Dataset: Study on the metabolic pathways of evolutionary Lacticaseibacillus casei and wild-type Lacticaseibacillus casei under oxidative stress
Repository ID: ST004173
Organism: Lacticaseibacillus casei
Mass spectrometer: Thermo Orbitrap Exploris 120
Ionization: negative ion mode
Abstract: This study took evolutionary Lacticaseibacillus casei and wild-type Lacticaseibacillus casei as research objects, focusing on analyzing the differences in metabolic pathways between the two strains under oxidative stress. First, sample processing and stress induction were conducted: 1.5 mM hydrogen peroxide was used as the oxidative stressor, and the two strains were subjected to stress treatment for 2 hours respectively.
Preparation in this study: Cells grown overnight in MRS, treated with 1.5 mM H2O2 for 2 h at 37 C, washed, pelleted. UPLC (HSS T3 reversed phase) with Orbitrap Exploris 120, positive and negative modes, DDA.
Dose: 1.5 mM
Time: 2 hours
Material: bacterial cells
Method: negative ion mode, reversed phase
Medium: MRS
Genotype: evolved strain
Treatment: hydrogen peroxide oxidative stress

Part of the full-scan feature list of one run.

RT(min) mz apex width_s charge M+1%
4.99 447.1345 1.3e6 4 - -
4.99 129.0557 8.1e5 4 - -
5.00 469.2575 1.2e6 58 - -
5.00 75.0088 2.5e6 3 - -
5.00 113.0244 6.5e5 4 - -
5.00 96.9696 6.4e5 36 - -
5.01 329.2335 2.6e6 3 1 19
5.01 115.9208 1.2e6 2 - -
5.02 645.3263 2.4e6 51 - -
5.03 218.8530 9.0e5 59 - -
5.03 75.0088 2.5e6 2 - -
5.04 118.9269 1.6e6 4 - -
5.04 236.1055 5.5e5 2 - -
5.05 208.8250 6.1e5 74 - -
5.06 101.9338 3.2e6 5 - -
5.06 91.0037 1.2e6 7 - -
5.08 118.9270 1.4e6 3 - -
5.09 101.9338 3.4e6 3 - -
5.09 101.0244 9.5e5 2 - -
5.10 75.0088 2.5e6 9 - -
5.10 214.8595 1.0e6 55 - -
5.10 217.8540 2.3e6 58 - -
5.11 98.9395 1.3e6 2 - -
5.11 118.9269 1.5e6 2 1 5
5.12 98.9392 1.6e6 4 - -
5.14 91.0037 1.1e6 13 - -
5.14 327.2179 5.4e5 9 1 21
5.14 118.9269 1.5e6 2 - -
5.15 101.0244 9.6e5 27 1 7
5.15 114.9341 2.7e6 6 - -
5.15 132.9235 6.0e5 9 - -
5.16 87.0088 2.4e6 8 - -
5.16 309.1711 5.7e5 6 - -
5.17 118.9328 5.6e5 14 - -
5.18 101.9338 3.5e6 2 - -
5.19 431.1841 1.2e6 2 1 23
5.19 420.2504 3.2e6 2 1 24
5.19 492.1810 8.6e5 2 1 35
5.19 374.2448 6.6e5 2 1 27
5.19 793.4016 4.5e5 3 1 48
5.20 75.0088 2.3e6 5 - -
5.20 98.9392 1.5e6 2 - -
5.20 132.9234 8.6e5 1 - -
5.20 129.0558 6.9e5 10 - -
5.21 309.2073 1.7e6 3 1 19
5.21 236.8172 4.9e5 51 - -
5.21 345.2282 2.6e6 3 1 21
5.22 118.9269 1.5e6 2 - -
5.22 291.1967 6.7e5 3 1 17
5.23 234.8200 1.3e6 58 - -
5.23 312.2263 5.1e5 7 - -
5.23 539.2995 7.0e5 45 - -
5.24 239.1290 1.9e6 2 1 19
5.24 118.9328 5.7e5 3 - -
5.25 279.7673 7.9e5 82 - -
5.25 349.2151 1.0e6 5 1 26
5.25 381.2259 5.9e5 5 1 25
5.25 413.1638 5.7e5 5 1 34
5.26 75.0089 2.1e6 1 - -
5.26 132.9235 9.5e5 3 - -
5.28 329.2336 8.6e5 7 1 20
5.28 118.9269 1.8e6 2 - -
5.29 118.9328 5.6e5 3 - -
5.29 194.0824 6.9e5 2 1 16
5.30 646.3297 8.6e5 49 1 26
5.30 129.0558 7.1e5 36 - -
5.31 484.2766 1.0e6 81 - -
5.31 309.2074 1.5e6 5 - -
5.31 215.1654 1.3e6 2 1 15
5.31 277.7703 8.9e5 82 - -
5.32 87.0088 2.2e6 14 - -
5.33 128.0353 8.3e5 2 - -
5.33 75.0088 2.2e6 10 - -
5.33 194.9244 5.5e5 76 - -
5.33 327.2180 5.0e5 6 1 22
5.33 394.3328 4.5e5 10 - -
5.34 412.9666 1.3e6 6 - -
5.35 368.9767 6.1e5 6 - -
5.35 118.9328 5.7e5 3 - -
5.35 384.1610 4.8e5 11 - -
5.35 355.1582 2.4e6 9 1 25
5.35 98.9392 1.9e6 8 - -
5.35 199.8512 1.0e6 64 - -
5.35 174.8640 7.3e5 51 - -
5.35 923.5063 5.2e5 59 - -
5.35 241.7935 5.1e5 51 - -
5.36 340.8597 4.6e5 42 - -
5.36 114.9341 3.0e6 49 - -
5.36 118.9270 1.7e6 14 - -
5.36 374.1323 1.1e6 10 1 27
5.36 91.0037 9.4e5 3 - -
5.36 99.9258 8.1e5 31 - -
5.38 128.0354 8.2e5 5 - -
5.39 118.9327 4.8e5 2 - -
5.39 353.2005 6.8e5 11 1 22
5.40 279.1604 9.9e5 3 1 19
5.40 339.1664 2.0e6 2 1 21
5.40 316.7790 8.9e5 60 - -
5.40 293.1613 5.3e5 2 1 21
5.41 315.2543 2.0e6 3 1 19
5.41 91.0037 1.0e6 2 - -
5.43 253.7940 4.8e5 58 - -
5.43 318.7789 4.9e5 48 - -
5.44 437.2909 3.0e6 2 1 29
5.45 118.9327 5.9e5 2 - -
5.47 98.9395 1.6e6 1 - -
5.48 75.0088 2.0e6 33 - -
5.48 118.9327 4.9e5 2 - -
5.49 581.1383 1.5e6 5 1 19
5.49 297.7334 1.0e6 43 - -
5.50 415.1792 5.8e5 2 1 30
5.50 351.2307 1.6e6 2 1 14
5.50 383.2415 6.6e5 2 1 22
5.50 100.9365 5.4e5 7 - -
5.51 295.7365 8.2e5 43 - -
5.51 299.7305 5.7e5 41 - -
5.52 91.0037 8.8e5 4 - -
5.52 272.0931 4.9e5 2 - -
5.53 118.9328 5.3e5 35 - -
5.54 98.9392 2.0e6 2 - -
5.54 327.2543 1.0e6 4 1 21
5.54 309.2074 5.2e5 6 1 26
5.55 645.1509 2.6e6 3 1 20
5.55 745.0763 1.0e6 4 1 41
5.55 717.0813 8.3e5 4 1 34
5.55 635.1223 6.0e5 3 1 27
5.55 295.1404 2.1e6 2 1 15
5.55 349.0600 7.7e5 2 1 29
5.55 285.1117 7.7e5 2 1 10
5.55 249.1349 6.9e5 2 - -
5.56 373.9996 5.6e5 2 1 20
5.56 116.9214 9.8e5 20 - -
5.57 87.0088 1.7e6 11 - -
5.57 597.1332 1.1e6 2 1 25
5.58 355.2490 2.7e6 4 1 23
5.58 407.2476 7.2e5 12 - -
5.59 101.0245 6.3e5 30 - -
5.59 809.0887 3.0e6 4 1 41
5.59 709.1635 1.9e6 4 1 28
5.59 781.0939 9.2e5 4 - -
5.59 128.0354 7.6e5 5 - -
5.60 207.8369 7.9e5 21 - -
5.60 163.8975 6.6e5 10 - -
5.60 129.9364 5.2e5 14 - -
5.60 119.9076 5.1e5 10 - -
5.60 173.9263 4.5e5 14 - -
5.60 91.0037 7.8e5 21 - -
5.60 190.9286 6.7e5 37 - -
5.61 100.9372 5.0e5 5 - -
5.62 661.1458 1.1e6 3 1 26
5.62 761.0713 5.5e5 2 1 31
5.63 845.1065 9.9e5 6 1 38
5.66 825.0837 1.1e6 2 1 35
5.66 725.1585 8.1e5 3 1 25
5.66 554.3187 7.6e5 62 - -
5.68 909.1189 7.8e5 5 1 42
5.68 128.0353 7.0e5 1 - -
5.69 98.9392 2.1e6 7 - -
5.69 889.0960 1.2e6 3 1 40
5.69 789.1704 5.8e5 3 1 31
5.71 239.0675 1.3e6 3 1 12
5.71 973.1316 6.5e5 4 1 46
5.71 553.3152 2.4e6 65 - -
5.71 128.0354 7.5e5 9 - -
5.72 118.9270 1.5e6 8 - -
5.72 312.2264 4.9e5 4 - -
5.72 293.2124 2.6e6 3 1 17
5.72 953.1085 1.1e6 2 1 54
5.73 853.1833 4.9e5 3 1 34
5.73 311.2230 2.1e6 5 - -
5.73 116.9214 1.0e6 3 - -
5.73 99.9258 8.4e5 19 - -
5.74 182.9887 1.0e6 105 - -
5.75 773.1760 1.7e6 8 1 29
5.75 87.0088 1.7e6 2 - -
5.75 283.1705 6.2e5 3 1 20
5.76 146.9387 4.9e5 38 - -
5.76 763.1472 4.6e5 6 1 27
5.76 255.8224 7.3e5 35 - -
5.76 410.1767 4.6e5 6 - -
5.77 201.8022 2.8e6 55 - -
5.77 339.2541 2.4e6 3 1 20
5.77 193.8157 1.4e6 53 - -
5.77 160.8421 5.1e5 55 - -
5.77 98.9392 2.4e6 14 - -
5.77 153.8687 1.7e6 18 - -
5.77 383.2805 1.7e6 2 1 27
5.77 400.1481 1.3e6 5 1 36
5.77 155.8657 1.1e6 65 - -
5.77 471.3331 6.1e5 4 - -
5.78 87.0088 1.6e6 1 1 6
5.78 442.0905 1.4e6 4 1 25
5.78 427.3067 1.3e6 3 1 27
5.78 725.1584 5.3e5 4 1 33
5.78 381.1740 2.1e6 5 1 30
5.78 837.1885 1.9e6 6 1 31
5.79 355.2280 1.3e6 2 1 29
5.79 205.8398 7.5e5 9 - -
5.79 827.1593 5.7e5 5 1 32
5.79 725.3970 1.1e6 2 1 35
5.79 116.9214 1.1e6 3 - -
5.79 196.8115 5.4e5 48 - -
5.80 233.1549 3.2e6 2 1 17
5.80 901.2010 1.7e6 5 1 35
5.80 891.1722 5.6e5 5 1 31
5.80 789.1713 4.5e5 4 - -
5.81 243.1968 1.7e6 2 1 16
5.81 100.9363 7.8e5 3 - -
5.81 889.0965 7.1e5 4 - -
5.81 293.1792 2.3e6 20 - -
5.81 87.0088 1.5e6 4 - -
5.81 357.2648 5.9e5 2 1 26
5.83 965.2134 1.4e6 4 1 35
5.83 116.9224 9.0e5 3 - -
5.83 294.1823 4.5e5 18 - -
5.83 256.8464 1.6e6 113 1 27
5.83 953.1090 7.8e5 4 1 45
5.83 771.5185 4.7e5 103 - -
5.83 955.1846 4.5e5 5 1 37
5.86 457.2118 8.7e5 2 1 30
5.86 393.1957 4.5e5 2 1 24
5.87 297.2438 9.2e5 5 1 18
5.89 716.5248 8.2e5 119 - -
5.90 116.9222 8.1e5 2 - -
5.93 326.1879 1.2e6 26 - -
5.93 87.0088 1.4e6 9 - -
5.94 313.2387 9.7e5 3 1 22
5.94 314.1401 7.6e5 3 1 23
5.95 269.2124 9.6e5 3 1 21
5.97 295.2280 4.9e5 4 1 24
6.00 128.0354 6.9e5 12 - -
6.01 87.0088 1.2e6 3 1 7
6.01 118.9270 1.2e6 13 - -
6.01 98.9392 3.1e6 4 - -
6.01 602.4828 2.0e6 130 - -
6.01 473.2830 1.9e6 24 1 32
6.02 509.2889 8.1e5 65 - -
6.02 162.8391 5.2e5 53 - -
6.02 98.9392 3.4e6 3 - -
6.02 132.9235 2.8e6 56 - -
6.02 116.9213 1.4e6 3 - -
6.02 117.0194 7.0e5 38 - -
6.02 163.8974 4.9e5 4 - -
6.02 145.9237 3.3e6 54 - -
6.02 102.9319 1.8e6 25 - -
6.02 747.5188 1.3e6 123 - -
6.04 75.0088 1.2e6 2 - -
6.05 75.0088 1.3e6 14 - -
6.05 436.0667 7.8e5 2 1 26
6.05 472.0436 5.8e5 2 1 29
6.06 118.9270 1.1e6 7 - -
6.06 537.3286 5.8e5 4 1 36
6.06 98.9392 2.5e6 3 - -
6.06 411.1269 4.9e5 2 1 35
6.08 347.1714 1.7e6 2 1 23
6.09 337.1429 6.4e5 2 1 23
6.10 297.1860 6.3e5 2 - -
6.13 98.9394 2.4e6 2 - -
6.14 249.1498 1.3e6 2 1 16
6.14 356.1867 5.6e5 2 1 21
6.15 335.2362 7.9e5 2 1 22
6.15 399.1846 1.6e6 2 1 30
6.15 367.2467 1.3e6 2 1 24
6.15 435.2342 5.5e5 2 1 22
6.18 118.9270 1.0e6 2 - -
6.18 333.2203 5.9e5 4 - -
6.18 371.2229 7.0e5 2 1 25
6.19 145.9237 3.0e6 2 - -
6.20 563.3442 1.2e6 2 1 31
6.20 118.9269 1.0e6 1 - -
6.21 128.0353 6.2e5 4 - -
6.22 337.1873 1.0e6 2 1 25
6.23 117.0194 6.3e5 36 - -
6.24 145.9236 3.1e6 3 - -
6.26 323.1537 4.5e5 2 1 21
6.27 118.9270 9.7e5 4 - -
6.28 100.9365 8.6e5 4 1 11
6.29 580.3397 1.0e6 2 1 38
6.32 98.9392 3.2e6 12 - -
6.32 295.2281 6.5e5 3 1 19
6.34 271.2281 6.9e5 2 1 19
6.35 98.9392 3.4e6 2 - -
6.35 118.9270 1.1e6 5 - -
6.35 397.1690 7.3e5 2 1 25
6.36 328.1558 6.1e5 2 1 22
6.36 102.9379 4.9e5 7 - -
6.36 100.9295 4.7e5 9 - -
6.37 132.9235 2.6e6 7 - -
6.38 98.9392 3.4e6 3 - -
6.38 116.9213 1.3e6 9 - -
6.38 370.2025 6.0e5 2 1 29
6.38 118.9270 1.1e6 3 - -
6.40 100.9298 4.7e5 5 - -
6.41 145.9237 3.5e6 9 - -
6.41 100.9296 5.1e5 3 - -
6.44 118.9270 1.1e6 3 - -
6.45 297.2437 9.3e5 3 1 16
6.46 116.9213 1.3e6 4 - -
6.46 102.9320 2.1e6 24 1 4
6.47 102.9378 5.0e5 6 - -
6.47 89.0244 3.7e6 5 - -
6.47 98.9392 3.5e6 7 - -
6.47 75.0087 1.1e6 10 - -
6.47 100.9294 5.7e5 4 - -
6.48 431.2591 5.0e5 2 1 28
6.49 377.1426 5.0e5 3 1 38
6.50 128.0103 6.8e5 39 - -
6.50 305.1974 1.5e6 2 1 18
6.50 341.1739 1.3e6 2 1 16
6.51 353.1739 2.6e6 2 1 21
6.51 317.1974 1.6e6 2 1 20
6.51 100.9293 4.8e5 6 - -
6.52 118.9269 1.2e6 17 - -
6.52 174.8872 5.7e5 82 - -
6.53 102.9319 2.2e6 8 1 4
6.54 102.9378 4.9e5 3 - -
6.55 128.0102 6.8e5 2 - -
6.55 98.9394 3.7e6 2 - -
6.55 100.9296 5.6e5 6 - -
6.57 271.2279 6.4e5 3 1 18
6.57 564.3445 8.2e5 3 1 32
6.57 455.2319 5.8e5 2 1 37
6.58 409.2261 6.6e5 3 1 31
6.60 75.0087 8.8e5 5 - -
6.62 100.9292 5.9e5 4 - -
6.63 116.9212 1.4e6 9 - -
6.65 378.3012 1.4e6 3 1 26
6.66 102.9378 5.9e5 2 - -
6.67 100.9294 5.6e5 7 - -
6.70 116.9217 1.2e6 1 - -
6.70 102.9378 5.2e5 2 - -
6.71 75.0087 8.6e5 3 - -
6.71 491.3412 6.2e5 18 - -
6.71 100.9295 5.9e5 7 - -
6.72 100.9373 9.7e5 27 1 12
6.72 116.9332 5.5e5 5 - -
6.72 297.2437 5.3e5 3 - -
6.73 89.0244 3.1e6 3 - -
6.74 75.0087 8.5e5 2 - -
6.74 451.2736 6.9e5 4 1 31
6.74 497.2785 4.8e5 3 1 30
6.75 113.9263 6.7e5 50 - -
6.76 118.9269 1.1e6 8 - -
6.76 75.0087 8.7e5 8 - -
6.79 426.3012 1.3e6 3 1 38
6.79 132.8679 7.6e5 41 - -
6.79 246.9812 9.8e5 83 - -
6.80 128.0102 7.7e5 18 - -
6.80 102.9320 2.5e6 6 - -
6.84 392.3170 3.2e6 3 1 26
6.84 407.2654 1.4e6 2 1 27
6.84 443.2430 4.6e5 3 1 37
6.85 100.9292 6.5e5 10 - -
6.86 102.9378 5.7e5 4 - -
6.87 89.0244 2.8e6 4 - -
6.89 118.9269 1.0e6 2 - -
6.90 102.9379 5.6e5 3 - -
6.93 114.9341 2.5e6 46 - -
6.93 128.9285 9.9e5 38 - -
6.94 99.9258 1.7e6 64 - -
6.94 800.5704 7.7e5 58 - -
6.94 726.6258 2.6e6 68 - -
6.94 114.9341 2.5e6 7 - -
6.94 716.5971 1.8e6 4 1 50
6.94 398.1323 1.7e6 3 1 33
6.94 440.0747 1.7e6 3 1 23
6.94 316.9480 1.1e6 4 - -
6.94 248.9606 1.0e6 5 - -
6.94 128.0102 9.5e5 5 - -
6.94 84.9387 8.0e5 11 - -
6.94 712.6462 7.1e5 38 - -
6.94 310.8419 6.3e5 27 - -
6.94 423.3270 6.3e5 3 - -
6.94 642.3964 5.6e5 2 1 42
6.94 444.0686 4.8e5 2 - -
6.94 384.9355 4.7e5 4 - -
6.95 728.6408 2.3e6 64 1 49
6.95 718.6118 1.3e6 4 1 52
6.95 704.5952 8.1e5 4 1 43
6.95 684.6150 4.8e5 29 - -
6.95 180.9732 4.7e5 9 - -
6.95 132.9003 9.9e5 9 - -
6.95 377.1638 4.8e5 4 1 27
6.95 142.9290 3.3e6 42 - -
6.95 135.8949 2.3e6 7 - -
6.95 727.6291 1.4e6 65 - -
6.95 128.9286 1.2e6 5 - -
6.95 128.0102 1.0e6 7 - -
6.95 146.9274 7.8e5 5 1 14
6.96 118.9270 1.5e6 4 - -
6.96 113.9263 1.1e6 14 - -
6.96 137.8920 7.6e5 7 - -
6.96 117.9192 6.0e5 6 - -
6.96 165.0194 5.7e5 10 - -
6.96 133.9237 5.3e5 19 - -
6.96 801.5731 4.6e5 28 - -
6.96 714.6251 1.2e6 30 1 56
6.96 132.8679 1.1e6 23 - -
6.96 429.1948 9.7e5 3 1 31
6.96 798.5558 9.2e5 62 - -
